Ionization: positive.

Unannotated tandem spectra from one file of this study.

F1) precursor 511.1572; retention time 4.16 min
511.1573  999

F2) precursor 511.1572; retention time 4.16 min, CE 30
218.0458  691
226.0683  51
244.0797  47
316.0792  60
316.1001  999

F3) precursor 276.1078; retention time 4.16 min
276.1078  999

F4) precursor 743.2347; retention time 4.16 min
743.2349  999

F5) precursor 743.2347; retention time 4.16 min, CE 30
174.0386  999
290.0857  558
325.0878  111
441.1352  351

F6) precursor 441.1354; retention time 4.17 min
132.1020  215
152.0567  999
153.0597  57
166.0864  59
168.0689  297
171.1492  50
174.0387  84
190.0126  48
235.1190  46
268.1041  47
325.0879  40
391.2843  51

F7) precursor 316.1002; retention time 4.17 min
316.1002  999

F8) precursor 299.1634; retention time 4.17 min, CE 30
168.0688  999

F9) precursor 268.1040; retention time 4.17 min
268.1040  999

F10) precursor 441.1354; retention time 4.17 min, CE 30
174.0386  999
290.0859  603

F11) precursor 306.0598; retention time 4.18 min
306.0598  999

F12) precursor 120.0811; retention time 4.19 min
120.0810  999

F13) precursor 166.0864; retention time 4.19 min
166.0863  999

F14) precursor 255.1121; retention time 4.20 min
255.1121  999

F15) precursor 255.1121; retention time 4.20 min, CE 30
88.0511  529
168.0688  999

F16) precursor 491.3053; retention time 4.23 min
491.3053  999

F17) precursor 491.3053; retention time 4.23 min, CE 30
68.0136  75
72.9477  65
116.0995  69
134.8362  71
140.0682  999
145.1723  64
166.9668  81
182.0093  72
206.8331  70
208.8965  65
209.2053  77
227.9811  83
257.1471  902
258.1870  76
283.0529  81
293.0265  71
307.7075  87
376.8227  96
408.0000  80
420.1890  88
422.2865  74
466.3806  80

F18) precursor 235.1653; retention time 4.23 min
235.1652  999

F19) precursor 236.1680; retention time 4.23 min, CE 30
118.0864  999
119.0897  910

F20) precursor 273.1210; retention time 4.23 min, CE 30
156.0421  999

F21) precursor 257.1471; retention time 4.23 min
257.1471  999

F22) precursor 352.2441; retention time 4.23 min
352.2442  999

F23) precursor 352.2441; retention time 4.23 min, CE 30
118.0864  999
235.1651  344

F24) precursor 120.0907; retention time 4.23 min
120.0811  127
120.0908  999
120.0930  214

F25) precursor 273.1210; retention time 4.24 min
235.1652  999
236.1678  110
257.1471  70

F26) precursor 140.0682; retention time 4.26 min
120.0908  739
120.0928  149
132.1020  480
136.0216  91
140.0682  999

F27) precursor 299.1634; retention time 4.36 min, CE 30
156.1018  60
168.0687  999

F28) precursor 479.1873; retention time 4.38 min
479.1874  999

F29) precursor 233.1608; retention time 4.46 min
233.1608  999

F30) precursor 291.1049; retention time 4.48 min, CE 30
53.0785  16
58.9020  14
67.0736  12
74.9186  11
92.9242  13
96.9599  14
157.8135  13
170.0810  12
178.8322  13
190.0037  12
231.2819  11
234.1544  13
265.1510  12
285.9075  15
291.1047  999

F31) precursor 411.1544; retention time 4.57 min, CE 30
112.0508  999
168.0688  69
244.0926  171

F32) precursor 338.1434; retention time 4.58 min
338.1434  999

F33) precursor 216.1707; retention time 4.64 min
216.1707  999

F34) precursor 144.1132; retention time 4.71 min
127.0867  727
131.1180  897
132.1020  960
136.0216  761
138.0550  743
144.1132  999

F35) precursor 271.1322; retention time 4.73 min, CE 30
58.0658  55
104.0709  266
168.0687  999

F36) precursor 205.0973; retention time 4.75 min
205.0973  999

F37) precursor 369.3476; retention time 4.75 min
369.3477  999

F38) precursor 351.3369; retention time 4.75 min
351.3367  999

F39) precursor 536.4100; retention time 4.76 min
536.4100  999

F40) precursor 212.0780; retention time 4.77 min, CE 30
168.0687  999
194.0671  157
212.0777  177
